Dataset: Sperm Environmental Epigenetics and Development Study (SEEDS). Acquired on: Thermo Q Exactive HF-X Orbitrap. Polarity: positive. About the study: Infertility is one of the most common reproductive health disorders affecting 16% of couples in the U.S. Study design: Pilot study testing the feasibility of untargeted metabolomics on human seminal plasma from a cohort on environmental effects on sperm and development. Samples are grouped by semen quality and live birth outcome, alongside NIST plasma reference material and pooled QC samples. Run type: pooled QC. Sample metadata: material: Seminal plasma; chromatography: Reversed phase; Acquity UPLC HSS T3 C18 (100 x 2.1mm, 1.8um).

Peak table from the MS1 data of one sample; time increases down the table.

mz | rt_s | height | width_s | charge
639.2476 | 84 | 3.5e6 | 5 | -
222.0304 | 84 | 2.2e6 | 7 | -
110.0714 | 84 | 1.8e6 | 6 | -
81.0699 | 84 | 1.8e6 | 57 | -
311.9958 | 84 | 1.6e6 | 6 | -
140.0684 | 84 | 1.6e6 | 7 | -
265.9904 | 84 | 1.4e6 | 6 | -
296.5738 | 84 | 1.1e6 | 5 | -
259.0924 | 85 | 1.0e7 | 5 | -
96.0445 | 85 | 8.2e6 | 6 | -
229.9748 | 85 | 7.6e6 | 5 | -
615.2851 | 85 | 2.9e6 | 5 | -
129.0527 | 85 | 2.8e6 | 5 | -
214.0023 | 85 | 2.1e6 | 8 | -
232.0129 | 85 | 1.9e6 | 5 | -
85.0478 | 85 | 1.6e6 | 13 | -
255.0592 | 85 | 1.3e6 | 6 | -
395.0331 | 85 | 1.3e6 | 6 | -
380.0684 | 85 | 1.2e6 | 6 | -
160.1333 | 85 | 1.0e6 | 6 | -
111.0078 | 86 | 2.7e7 | 4 | -
245.1132 | 86 | 3.5e6 | 15 | -
425.0422 | 86 | 1.8e6 | 4 | -
203.0030 | 86 | 1.5e6 | 7 | -
125.0235 | 86 | 1.0e6 | 7 | -
161.0121 | 86 | 9.5e5 | 11 | -
118.1227 | 87 | 1.4e7 | 19 | 1
175.0239 | 87 | 1.2e7 | 6 | -
227.1027 | 87 | 4.3e6 | 13 | -
162.0762 | 87 | 3.0e6 | 6 | -
154.0475 | 87 | 2.6e6 | 5 | -
202.9638 | 87 | 2.4e6 | 6 | -
164.1071 | 87 | 2.0e6 | 27 | -
184.0582 | 87 | 1.9e6 | 5 | -
203.0526 | 87 | 1.6e6 | 9 | -
113.0233 | 87 | 1.1e6 | 14 | -
223.0637 | 89 | 2.3e7 | 44 | 1
229.1547 | 89 | 8.6e6 | 19 | 1
163.9767 | 89 | 8.0e6 | 10 | -
116.9860 | 89 | 4.2e6 | 10 | -
269.1608 | 89 | 4.0e6 | 4 | -
90.9478 | 89 | 3.9e6 | 8 | -
224.0633 | 89 | 3.6e6 | 145 | -
132.0657 | 89 | 2.6e6 | 6 | -
298.0819 | 89 | 1.6e6 | 126 | -
199.1077 | 89 | 1.3e6 | 16 | -
215.1392 | 89 | 1.3e6 | 9 | -
116.1071 | 89 | 1.2e6 | 5 | -
123.9455 | 89 | 9.7e5 | 7 | -
102.9703 | 90 | 1.5e7 | 10 | -
132.9584 | 90 | 1.1e7 | 10 | -
150.9690 | 90 | 1.1e7 | 8 | -
120.9810 | 90 | 9.9e6 | 8 | -
136.9533 | 90 | 9.9e6 | 8 | -
119.0491 | 90 | 8.1e6 | 4 | -
84.9598 | 90 | 8.1e6 | 10 | -
297.0824 | 90 | 7.6e6 | 55 | -
118.9427 | 90 | 6.7e6 | 10 | -
149.9612 | 90 | 5.9e6 | 8 | -
445.1972 | 90 | 3.8e6 | 5 | 3
182.1177 | 90 | 3.4e6 | 13 | -
299.0616 | 90 | 3.1e6 | 46 | -
86.0965 | 90 | 3.1e6 | 6 | -
104.9635 | 90 | 3.0e6 | 8 | -
164.9846 | 90 | 2.7e6 | 12 | -
148.9759 | 90 | 2.7e6 | 9 | -
172.9925 | 90 | 2.4e6 | 8 | -
167.9717 | 90 | 2.0e6 | 8 | -
173.0289 | 90 | 1.9e6 | 10 | -
191.9721 | 90 | 1.7e6 | 10 | -
181.9874 | 90 | 1.5e6 | 11 | -
130.9653 | 90 | 1.4e6 | 11 | -
111.0233 | 90 | 1.3e6 | 12 | -
281.0510 | 90 | 1.1e6 | 92 | -
152.9694 | 90 | 1.1e6 | 10 | -
122.9740 | 90 | 1.1e6 | 8 | -
125.9612 | 90 | 9.7e5 | 6 | -
110.0350 | 91 | 2.5e7 | 4 | -
127.0616 | 91 | 6.5e6 | 5 | -
190.0712 | 91 | 5.6e6 | 9 | -
414.4363 | 91 | 5.2e6 | 5 | -
142.0613 | 91 | 2.6e6 | 5 | -
356.1682 | 92 | 2.7e7 | 6 | -
356.4190 | 92 | 2.0e7 | 5 | -
474.8899 | 92 | 1.2e7 | 3 | -
660.8234 | 92 | 1.0e7 | 3 | -
190.1073 | 92 | 1.9e6 | 9 | -
107.0491 | 93 | 2.4e7 | 3 | 1
117.0570 | 93 | 4.5e6 | 6 | -
89.0385 | 93 | 1.6e6 | 5 | -
138.0913 | 93 | 1.4e6 | 5 | -
119.0411 | 93 | 1.1e6 | 4 | -
137.0729 | 94 | 7.1e6 | 5 | -
181.0735 | 94 | 6.5e6 | 5 | -
94.0413 | 94 | 6.5e6 | 5 | -
120.0569 | 94 | 6.3e6 | 8 | -
185.0887 | 94 | 5.9e6 | 5 | -
181.4655 | 94 | 4.8e6 | 4 | -
182.7000 | 94 | 4.8e6 | 4 | -
135.0679 | 94 | 4.7e6 | 5 | -
417.0742 | 94 | 4.5e6 | 5 | -
108.0808 | 94 | 4.3e6 | 8 | -
356.0973 | 94 | 3.4e6 | 4 | -
164.0706 | 94 | 3.3e6 | 8 | -
115.0503 | 94 | 3.2e6 | 4 | -
93.0699 | 94 | 2.4e6 | 5 | -
591.0904 | 94 | 2.1e6 | 4 | -
110.0682 | 94 | 2.0e6 | 5 | -
362.1425 | 94 | 1.8e6 | 4 | -
582.1760 | 94 | 1.2e6 | 5 | -
122.0601 | 94 | 1.1e6 | 9 | -
729.3279 | 95 | 1.4e7 | 6 | 1
371.1447 | 95 | 3.4e6 | 5 | -
246.1447 | 95 | 3.0e6 | 4 | -
266.0334 | 95 | 2.4e6 | 6 | -
147.0405 | 95 | 2.0e6 | 5 | -
597.1405 | 95 | 1.6e6 | 5 | -
391.6229 | 95 | 1.5e6 | 6 | -
94.0652 | 95 | 1.2e6 | 8 | -
79.0543 | 95 | 9.3e5 | 8 | -
204.0632 | 96 | 2.6e7 | 8 | 1
182.2346 | 96 | 1.1e7 | 4 | -
136.0794 | 96 | 7.1e6 | 6 | -
384.1406 | 96 | 3.9e6 | 5 | -
282.0058 | 96 | 3.6e6 | 6 | -
401.1018 | 96 | 3.2e6 | 6 | -
166.0862 | 96 | 2.8e6 | 4 | -
290.1596 | 96 | 2.7e6 | 5 | -
344.1338 | 96 | 1.4e6 | 11 | -
121.0285 | 96 | 1.1e6 | 6 | -
239.1002 | 97 | 6.9e6 | 7 | -
554.2096 | 97 | 4.6e6 | 4 | -
120.9809 | 99 | 9.9e6 | 5 | -
186.0762 | 99 | 2.1e6 | 54 | -
178.9639 | 99 | 1.3e6 | 6 | -
99.0441 | 99 | 1.2e6 | 13 | -
113.0341 | 100 | 1.2e7 | 5 | -
150.9690 | 100 | 1.1e7 | 6 | -
132.9584 | 100 | 1.0e7 | 6 | -
136.9533 | 100 | 9.7e6 | 6 | -
163.9767 | 100 | 8.1e6 | 6 | -
84.9598 | 100 | 8.0e6 | 7 | -
118.9427 | 100 | 7.1e6 | 7 | -
149.9611 | 100 | 6.5e6 | 6 | -
98.9843 | 100 | 5.1e6 | 5 | -
116.9860 | 100 | 4.1e6 | 7 | -
90.9478 | 100 | 4.0e6 | 6 | -
159.0133 | 100 | 3.7e6 | 6 | -
129.0184 | 100 | 3.3e6 | 5 | -
134.9966 | 100 | 2.9e6 | 6 | -
144.9976 | 100 | 2.7e6 | 6 | -
104.9634 | 100 | 2.5e6 | 6 | -
148.9759 | 100 | 2.3e6 | 5 | -
140.0683 | 100 | 2.3e6 | 5 | -
167.9717 | 100 | 2.3e6 | 6 | -
172.9926 | 100 | 2.2e6 | 6 | -
213.0370 | 100 | 1.9e6 | 5 | -
74.0965 | 100 | 1.8e6 | 8 | -
173.0290 | 100 | 1.8e6 | 6 | -
177.9563 | 100 | 1.8e6 | 6 | -
164.9482 | 100 | 1.7e6 | 20 | -
181.9875 | 100 | 1.5e6 | 5 | -
191.9722 | 100 | 1.5e6 | 6 | -
203.0527 | 100 | 1.5e6 | 5 | -
108.9584 | 100 | 1.4e6 | 6 | -
147.0290 | 100 | 1.4e6 | 5 | -
130.9653 | 100 | 1.3e6 | 5 | -
187.0082 | 100 | 1.2e6 | 6 | -
122.9740 | 100 | 1.1e6 | 5 | -
123.9455 | 100 | 1.0e6 | 5 | -
149.0027 | 100 | 1.0e6 | 5 | -
130.9820 | 100 | 9.9e5 | 6 | -
200.1282 | 101 | 1.9e7 | 5 | -
203.2231 | 101 | 9.5e6 | 11 | -
215.0163 | 101 | 8.7e6 | 6 | -
322.0769 | 101 | 6.3e6 | 4 | -
344.0587 | 101 | 5.4e6 | 4 | 1
381.6744 | 101 | 4.3e6 | 8 | 2
284.0740 | 101 | 3.1e6 | 6 | -
129.1388 | 101 | 2.0e6 | 16 | -
192.1020 | 101 | 1.5e6 | 10 | -
112.1122 | 101 | 1.2e6 | 15 | -
96.0080 | 103 | 2.1e7 | 4 | -
386.0849 | 103 | 2.1e7 | 4 | -
508.1201 | 103 | 1.9e7 | 5 | 2
373.1353 | 103 | 1.4e7 | 9 | 1
295.8068 | 103 | 1.3e7 | 7 | 3
264.0502 | 103 | 1.3e7 | 4 | -
511.1286 | 103 | 1.2e7 | 5 | 1
114.0317 | 103 | 1.2e7 | 4 | -
360.2002 | 103 | 1.1e7 | 5 | 2
368.1563 | 103 | 9.5e6 | 4 | -
97.0285 | 103 | 8.3e6 | 5 | -
133.0496 | 103 | 8.0e6 | 5 | -
542.0582 | 103 | 7.6e6 | 5 | -
395.1173 | 103 | 7.4e6 | 6 | -
543.0664 | 103 | 6.6e6 | 5 | -
95.0240 | 103 | 5.6e6 | 4 | -
329.0291 | 103 | 5.3e6 | 5 | -
268.0559 | 103 | 2.7e6 | 5 | -
